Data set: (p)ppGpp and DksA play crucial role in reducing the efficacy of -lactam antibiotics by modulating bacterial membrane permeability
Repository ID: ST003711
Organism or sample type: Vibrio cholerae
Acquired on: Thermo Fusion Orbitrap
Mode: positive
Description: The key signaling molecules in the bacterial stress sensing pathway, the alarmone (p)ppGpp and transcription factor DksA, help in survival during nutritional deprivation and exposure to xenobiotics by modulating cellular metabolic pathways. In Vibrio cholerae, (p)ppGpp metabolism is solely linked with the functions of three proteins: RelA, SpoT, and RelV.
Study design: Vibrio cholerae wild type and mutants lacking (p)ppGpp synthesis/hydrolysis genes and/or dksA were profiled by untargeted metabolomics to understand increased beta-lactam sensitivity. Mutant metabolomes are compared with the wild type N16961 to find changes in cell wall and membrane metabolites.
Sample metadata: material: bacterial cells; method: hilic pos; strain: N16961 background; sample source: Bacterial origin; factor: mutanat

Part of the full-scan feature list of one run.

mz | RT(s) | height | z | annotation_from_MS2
356.3523 | 82 | 1.8e6 | 1 |
426.2615 | 82 | 1.6e6 | 1 |
343.2955 | 82 | 1.1e6 | 1 | Lauramidopropyl betaine, C19H39N2O3 [M]+
258.2792 | 82 | 7.8e5 | - |
304.2483 | 82 | 7.2e5 | 1 |
492.2486 | 82 | 6.7e5 | 1 |
490.2330 | 82 | 5.5e5 | 1 |
518.2643 | 82 | 5.1e5 | 1 | C23H46KNO7P+
286.3104 | 82 | 3.8e5 | - |
358.3679 | 82 | 3.5e5 | 1 |
306.2639 | 82 | 3.1e5 | 1 |
494.3241 | 82 | 2.9e5 | 1 |
364.2611 | 82 | 2.7e5 | - |
400.3786 | 82 | 2.7e5 | 1 |
362.3265 | 82 | 2.6e5 | 1 |
356.2562 | 82 | 2.4e5 | - |
244.2635 | 82 | 2.2e5 | - |
402.3943 | 82 | 2.1e5 | 1 |
316.3210 | 82 | 2.1e5 | - |
482.3244 | 82 | 1.3e5 | - |
432.2802 | 82 | 1.2e5 | 1 |
401.3487 | 82 | 1.1e5 | - |
476.3064 | 82 | 1.1e5 | - |
354.3366 | 82 | 1.1e5 | - |
372.3472 | 82 | 1.1e5 | 1 |
381.2514 | 82 | 1.1e5 | - |
476.2747 | 82 | 1.1e5 | - |
314.3417 | 82 | 1.0e5 | - |
344.2278 | 82 | 9.8e4 | - |
388.2541 | 82 | 9.2e4 | - |
390.3578 | 82 | 8.6e4 | - |
230.2479 | 84 | 1.6e6 | 1 |
530.2045 | 84 | 1.3e5 | - |
556.2202 | 84 | 1.0e5 | - |
528.1888 | 84 | 9.6e4 | - |
288.2534 | 86 | 1.1e5 | 1 |
140.0020 | 86 | 8.6e4 | - |
262.2377 | 87 | 1.9e5 | 1 |
298.0969 | 89 | 5.8e5 | 1 | 5'-methylthioadenosine, C11H15N5O3S [M+H]+
136.9402 | 89 | 2.0e5 | - |
164.0931 | 89 | 1.3e5 | 1 |
245.1860 | 89 | 1.1e5 | 1 |
296.1355 | 93 | 1.3e6 | 1 |
123.0555 | 93 | 8.6e5 | 1 |
112.8959 | 93 | 3.2e5 | - |
114.8928 | 95 | 1.1e5 | - |
79.0214 | 102 | 5.9e5 | 1 |
775.8550 | 102 | 8.3e4 | - |
754.9256 | 103 | 1.1e5 | - |
756.9228 | 103 | 1.0e5 | - |
752.9286 | 103 | 1.0e5 | - |
332.3312 | 103 | 1.0e5 | 1 |
304.2999 | 105 | 4.4e5 | 1 |
218.2116 | 107 | 1.1e6 | 1 | C12H28NO2+
311.0986 | 109 | 2.6e5 | 1 | C12H15N4O6+
168.0656 | 111 | 1.7e5 | 1 | C8H10NO3+
730.0021 | 112 | 1.4e5 | - |
332.3312 | 119 | 8.4e4 | 1 |
480.3086 | 121 | 4.2e5 | 1 | LPE 18:1, C23H46NO7P [M+H]+
733.9962 | 121 | 3.5e5 | - |
452.2773 | 123 | 4.0e5 | 1 | LPE 16:1, C21H42NO7P [M+H]+
454.2929 | 125 | 6.3e5 | 1 | LPE 16:0, C21H44NO7P [M+H]+
304.2999 | 125 | 2.0e5 | 1 | C21H38N [M]+
444.0568 | 139 | 1.8e5 | - |
499.0570 | 141 | 2.0e5 | 1 |
550.0633 | 141 | 1.8e5 | - |
710.0702 | 141 | 1.5e5 | - |
658.0668 | 141 | 1.0e5 | 1 |
721.0550 | 142 | 2.9e5 | - |
393.0506 | 142 | 1.9e5 | - |
874.0736 | 142 | 1.6e5 | 1 |
711.0704 | 144 | 3.9e6 | 1 |
446.0538 | 144 | 2.1e5 | 1 |
873.0751 | 144 | 1.5e5 | - |
872.0764 | 144 | 1.3e5 | - |
289.0411 | 144 | 1.2e5 | - |
395.0477 | 144 | 9.5e4 | - |
871.0780 | 144 | 8.9e4 | - |
713.0674 | 146 | 4.6e6 | 1 |
717.0612 | 146 | 2.1e6 | 1 |
709.0733 | 146 | 2.0e6 | - |
285.0471 | 146 | 5.7e5 | - |
707.0760 | 146 | 4.7e5 | 1 |
552.0603 | 146 | 4.0e5 | - |
287.0441 | 146 | 3.7e5 | - |
283.0500 | 146 | 3.5e5 | - |
553.0588 | 146 | 3.5e5 | - |
551.0618 | 146 | 2.7e5 | - |
716.0607 | 146 | 2.6e5 | - |
391.0535 | 146 | 2.0e5 | - |
497.0600 | 146 | 1.7e5 | - |
501.0541 | 146 | 1.5e5 | 1 |
605.0636 | 146 | 1.3e5 | 1 |
338.0504 | 147 | 6.3e5 | - |
340.0474 | 147 | 5.2e5 | - |
554.0573 | 147 | 3.3e5 | 1 |
336.0533 | 147 | 3.1e5 | - |
177.0436 | 147 | 3.1e5 | - |
179.0406 | 147 | 2.8e5 | - |
342.0444 | 147 | 2.1e5 | - |
181.0376 | 147 | 9.2e4 | - |
113.0347 | 151 | 1.4e5 | - |
735.9933 | 153 | 2.9e5 | 1 |
731.9991 | 153 | 2.8e5 | - |
137.0459 | 154 | 2.3e7 | 1 |
273.0844 | 154 | 1.4e6 | 1 | C10H9N8O2+
326.1096 | 154 | 8.8e5 | 1 |
432.2382 | 154 | 7.6e5 | 1 |
415.2116 | 154 | 4.1e5 | 1 |
473.2647 | 154 | 3.6e5 | 1 |
393.2861 | 154 | 3.4e5 | 1 |
138.0429 | 154 | 3.1e5 | 1 |
258.2792 | 154 | 2.0e5 | 1 | C16H36NO+
136.0619 | 154 | 1.5e5 | 1 |
274.2741 | 154 | 1.3e5 | 1 |
754.9257 | 154 | 1.2e5 | - |
756.9229 | 154 | 1.1e5 | - |
752.9288 | 154 | 1.0e5 | - |
538.2437 | 154 | 8.8e4 | - |
124.0395 | 156 | 7.3e6 | 1 | C6H6NO2+
364.0654 | 156 | 2.3e5 | 1 |
182.1037 | 156 | 1.0e5 | 1 |
295.0663 | 156 | 9.1e4 | - | C10H8N8NaO2+
175.0018 | 158 | 3.5e6 | 1 |
231.1704 | 158 | 4.6e5 | 1 | C11H23N2O3+
159.0278 | 158 | 3.4e5 | 1 |
311.0402 | 158 | 2.9e5 | 1 | C10H8KN8O2+
195.0989 | 158 | 1.9e5 | 1 |
302.2075 | 158 | 1.4e5 | 1 |
212.9576 | 158 | 1.4e5 | - |
251.1853 | 158 | 9.9e4 | - |
453.1675 | 161 | 1.0e5 | - |
268.1042 | 167 | 1.0e6 | 1 |
332.2180 | 168 | 1.1e5 | 1 |
291.0491 | 170 | 3.2e5 | 1 |
230.2480 | 172 | 1.0e6 | 1 |
112.8958 | 172 | 3.0e5 | - |
189.0734 | 172 | 1.2e5 | 1 |
217.1547 | 172 | 1.1e5 | - |
114.8928 | 172 | 9.8e4 | - |
205.0473 | 172 | 8.7e4 | - |
288.1918 | 174 | 1.7e5 | 1 | C13H26N3O4+
321.1656 | 177 | 7.1e5 | 1 | C13H25N2O7+
276.1078 | 179 | 1.1e7 | 1 |
314.0637 | 179 | 5.9e6 | 1 |
589.1641 | 179 | 1.4e6 | 1 |
573.1901 | 179 | 1.4e6 | 1 |
334.1609 | 179 | 1.1e6 | 1 |
298.0898 | 179 | 1.0e6 | 1 |
551.2081 | 179 | 9.4e5 | 1 | C22H35N2O14+
186.0761 | 179 | 4.1e5 | 1 | C8H12NO4+
352.0194 | 179 | 3.3e5 | 1 |
138.0550 | 179 | 2.3e5 | - | C7H8NO2+
425.9520 | 179 | 1.1e5 | 1 |
336.0455 | 179 | 9.9e4 | 1 |
387.1509 | 181 | 4.9e5 | 1 |
113.0540 | 184 | 9.2e4 | 1 |
220.1180 | 186 | 2.8e5 | - | pantothenic acid, C9H17NO5 [M+H]+
302.1964 | 188 | 7.1e6 | 1 |
233.1496 | 188 | 2.9e5 | 1 |
258.1700 | 188 | 1.9e5 | - | C13H24NO4+
112.0507 | 190 | 1.8e6 | - | Cytosine, C4H5N3O [M+H]+
223.0939 | 190 | 8.7e5 | 1 | C8H11N6O2+
150.0065 | 190 | 1.9e5 | 1 |
345.2133 | 190 | 9.9e4 | - |
202.2165 | 191 | 1.7e5 | - |
288.2533 | 191 | 1.1e5 | - |
174.1852 | 193 | 1.6e5 | - |
221.1698 | 193 | 8.8e4 | - |
202.1802 | 197 | 1.0e7 | - | 4-Hydroxy-1-(2-hydroxyethyl)-2,2,6,6-tetramethylpiperidine, C11H23NO2 [M+H]+
380.1312 | 198 | 1.7e5 | 1 |
139.0503 | 204 | 8.6e5 | 1 | Urocanic acid, C6H6N2O2 [M+H]+
649.0572 | 205 | 9.9e4 | 1 |
308.0412 | 205 | 8.5e4 | - |
203.1836 | 207 | 1.2e6 | 1 |
138.0492 | 207 | 3.9e5 | - |
267.0724 | 207 | 2.7e5 | - | C10H11N4O5+
380.9765 | 207 | 1.4e5 | 1 |
344.9998 | 207 | 1.2e5 | - |
138.0428 | 207 | 1.1e5 | - |
613.0805 | 207 | 1.0e5 | 1 |
269.0882 | 209 | 4.6e6 | 1 |
537.1689 | 209 | 1.2e6 | 1 | C20H25N8O10+
559.1507 | 209 | 1.3e5 | 1 | C20H24N8NaO10+
285.0829 | 209 | 1.1e5 | 1 | C10H13N4O6+
575.1247 | 211 | 9.5e5 | 1 | C20H24KN8O10+
314.1459 | 211 | 1.2e5 | 1 |
137.0459 | 212 | 7.4e6 | - |
307.0441 | 212 | 6.5e6 | 1 |
327.1412 | 212 | 5.6e5 | 1 |
291.0700 | 212 | 4.5e5 | 1 |
305.0283 | 212 | 1.9e5 | 1 |
420.1375 | 221 | 1.9e5 | 1 |
458.0934 | 223 | 1.7e5 | 1 |
432.2382 | 225 | 6.3e5 | 1 |
473.2647 | 225 | 3.9e5 | 1 |
415.2116 | 225 | 3.7e5 | 1 |
453.1675 | 225 | 2.6e5 | 1 |
393.2861 | 225 | 2.6e5 | 1 |
302.1964 | 227 | 2.8e6 | 1 |
